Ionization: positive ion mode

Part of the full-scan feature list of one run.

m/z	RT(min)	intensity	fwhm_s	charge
726.679	17.75	3.7e1	5	-
700.656	17.76	7.1e1	4	-
687.634	17.76	5.5e1	10	-
573.507	17.76	4.8e1	5	-
558.490	17.76	3.7e1	13	-
413.266	17.76	3.3e1	5	-
530.832	17.76	2.5e1	5	-
491.428	17.76	1.9e1	6	-
567.555	17.77	7.2e1	18	-
732.700	17.77	5.2e1	5	-
547.488	17.77	5.0e1	6	-
714.663	17.77	4.5e1	4	-
711.653	17.77	3.4e1	2	-
505.438	17.77	2.9e1	4	-
591.551	17.77	7.5e1	13	-
704.692	17.77	7.3e1	6	-
561.505	17.77	5.7e1	4	-
601.535	17.77	5.6e1	4	-
575.512	17.77	5.5e1	5	-
521.471	17.77	4.7e1	4	-
492.444	17.77	3.0e1	3	-
313.230	17.77	1.7e1	3	-
508.471	17.78	4.4e1	4	-
639.659	17.78	4.1e1	5	-
565.541	17.79	7.2e1	6	-
401.931	17.79	3.1e1	7	-
796.751	17.79	2.4e1	3	-
482.815	17.81	6.7e1	2	-
121.959	17.82	6.7e1	2	-
304.885	17.82	6.5e1	4	-
117.961	17.82	5.8e1	2	-
103.506	17.82	4.8e1	2	-
389.806	17.82	3.2e1	4	-
445.793	17.83	5.5e1	4	-
225.905	17.83	4.5e1	3	-
404.790	17.83	4.1e1	5	-
165.982	17.83	6.9e1	5	-
178.987	17.83	4.1e1	4	-
148.963	17.83	1.5e1	4	-
300.892	17.84	6.6e1	3	-
420.791	17.84	5.5e1	4	-
163.991	17.85	3.2e1	11	-
358.807	17.86	5.4e1	5	-
126.967	17.86	3.7e1	5	-
138.970	17.86	2.9e1	4	-
254.909	17.87	5.3e1	5	-
400.806	17.87	1.9e1	4	-
435.714	17.87	1.5e1	4	-
537.705	17.87	1.1e1	5	-
239.888	17.88	7.2e1	4	-
133.927	17.88	5.9e1	3	-
294.864	17.89	3.3e1	4	-
153.005	17.89	1.2e1	5	-
160.948	17.90	4.6e1	3	-
129.957	17.90	2.5e1	6	-
391.778	17.90	2.1e1	3	-
114.966	17.91	7.0e1	6	-
481.728	17.91	1.0e1	2	-
112.957	17.92	7.1e1	13	-
142.961	17.92	6.2e1	9	-
287.884	17.92	5.2e1	9	-
109.018	17.92	2.4e1	5	-
110.517	17.93	3.3e1	15	-
117.935	17.93	3.1e1	4	-
146.974	17.93	2.8e1	3	-
262.860	17.93	2.6e1	4	-
171.992	17.94	5.9e1	6	-
728.550	17.94	1.3e1	5	-
478.727	17.94	1.0e1	5	-
147.965	17.94	7.1e1	4	-
148.469	17.94	1.4e1	9	-
115.964	17.95	3.7e1	7	-
121.957	17.95	1.5e1	4	-
356.843	17.95	1.2e1	4	-
114.964	17.96	7.0e1	18	-
156.971	17.96	4.3e1	5	-
134.471	17.96	1.9e1	7	-
127.455	17.96	1.9e1	7	-
508.715	17.96	1.1e1	5	-
138.963	17.96	1.1e1	6	-
210.920	17.97	5.9e1	11	-
125.468	17.97	2.4e1	9	-
151.949	17.97	1.6e1	5	-
103.955	17.97	1.4e1	9	-
105.959	17.97	1.2e1	4	-
195.915	17.98	2.5e1	3	-
206.429	17.98	2.1e1	6	-
502.735	17.98	2.0e1	4	-
405.788	17.98	2.0e1	6	-
191.928	17.98	1.8e1	6	-
420.773	17.98	1.3e1	6	-
173.946	17.98	1.2e1	3	-
338.839	17.99	6.1e1	9	-
309.837	17.99	3.5e1	3	-
451.772	17.99	1.7e1	7	-
472.772	17.99	1.3e1	7	-
126.962	17.99	2.9e1	4	-
607.642	17.99	2.0e1	4	-
443.760	17.99	1.4e1	8	-
133.970	18.00	2.7e1	9	-
578.642	18.00	2.4e1	6	-
363.793	18.00	1.8e1	6	-
310.845	18.01	5.7e1	7	-
387.822	18.01	3.1e1	5	-
223.906	18.01	2.7e1	8	-
654.613	18.01	2.0e1	4	-
136.459	18.02	1.5e1	6	-
145.927	18.03	3.3e1	4	-
303.886	18.03	2.7e1	5	-
183.989	18.03	1.7e1	3	-
262.852	18.03	1.7e1	4	-
194.916	18.03	1.4e1	3	-
309.843	18.04	2.6e1	4	-
360.303	18.04	1.4e1	6	-
109.020	18.04	1.4e1	7	-
142.963	18.05	6.6e1	12	-
223.913	18.05	2.6e1	4	-
307.855	18.05	1.8e1	6	-
325.326	18.05	1.2e1	4	-
410.764	18.05	2.8e1	3	-
156.965	18.05	2.6e1	6	-
500.739	18.05	1.9e1	6	-
117.931	18.05	1.8e1	4	-
185.916	18.06	2.3e1	6	-
263.856	18.06	2.3e1	5	-
165.446	18.07	5.7e1	16	-
415.751	18.07	2.8e1	5	-
203.397	18.07	1.2e1	7	-
386.828	18.08	3.4e1	4	-
260.865	18.08	1.4e1	5	-
173.947	18.08	1.3e1	5	-
122.970	18.08	1.1e1	3	-
111.969	18.09	7.6e1	14	-
293.842	18.09	6.1e1	6	-
115.969	18.09	4.7e1	5	-
275.890	18.09	3.0e1	9	-
125.969	18.09	1.2e1	6	-
338.842	18.10	5.6e1	10	-
310.848	18.10	5.2e1	14	-
112.954	18.10	3.9e1	9	-
143.959	18.10	3.4e1	3	-
412.757	18.10	2.3e1	4	-
369.740	18.10	1.7e1	9	-
131.930	18.10	1.7e1	5	-
287.885	18.11	6.9e1	11	-
139.966	18.11	6.8e1	14	-
149.950	18.12	2.5e1	6	-
217.851	18.12	1.2e1	4	-
100.508	18.13	1.6e1	5	-
305.870	18.14	4.3e1	5	-
260.874	18.14	1.8e1	4	-
105.961	18.14	1.3e1	3	-
142.959	18.16	6.3e1	14	-
139.961	18.16	5.4e1	5	-
236.939	18.16	1.6e1	4	-
293.841	18.16	4.7e1	8	-
363.787	18.16	2.7e1	16	-
408.789	18.16	2.6e1	6	-
100.505	18.17	1.9e1	8	-
416.753	18.17	1.1e1	6	-
115.967	18.18	4.9e1	9	-
415.741	18.19	1.9e1	4	-
385.828	18.19	1.7e1	3	-
131.975	18.19	1.3e1	4	-
263.864	18.21	3.2e1	7	-
241.877	18.21	1.7e1	5	-
185.918	18.23	1.1e1	5	-
234.947	18.25	3.7e1	8	-
453.774	18.26	1.0e1	4	-
139.964	18.27	5.1e1	9	-
143.956	18.27	4.1e1	18	-
112.957	18.28	3.0e1	13	-
101.964	18.28	1.3e1	4	-
100.510	18.28	1.2e1	3	-
114.966	18.29	4.3e1	9	-
165.447	18.29	2.0e1	4	-
293.848	18.30	3.2e1	4	-
334.873	18.30	2.4e1	4	-
287.885	18.30	2.3e1	5	-
259.889	18.30	2.0e1	4	-
140.960	18.30	1.4e1	6	-
117.933	18.31	2.7e1	11	-
415.748	18.32	1.1e1	5	-
118.943	18.32	1.5e1	6	-
293.842	18.36	1.5e1	5	-
111.972	18.38	2.6e1	6	-
263.854	18.38	1.9e1	4	-
112.953	18.39	2.2e1	6	-
163.942	18.39	1.1e1	6	-
142.960	18.41	4.6e1	3	-
145.926	18.41	3.8e1	4	-
186.956	18.42	4.8e1	18	-
235.868	18.42	1.1e1	5	-
156.965	18.43	1.2e1	3	-
140.953	18.43	1.4e1	3	-
241.884	18.43	1.3e1	3	-
193.918	18.44	3.7e1	5	-
414.746	18.44	2.1e1	4	-
293.843	18.44	1.5e1	5	-
154.959	18.44	1.4e1	8	-
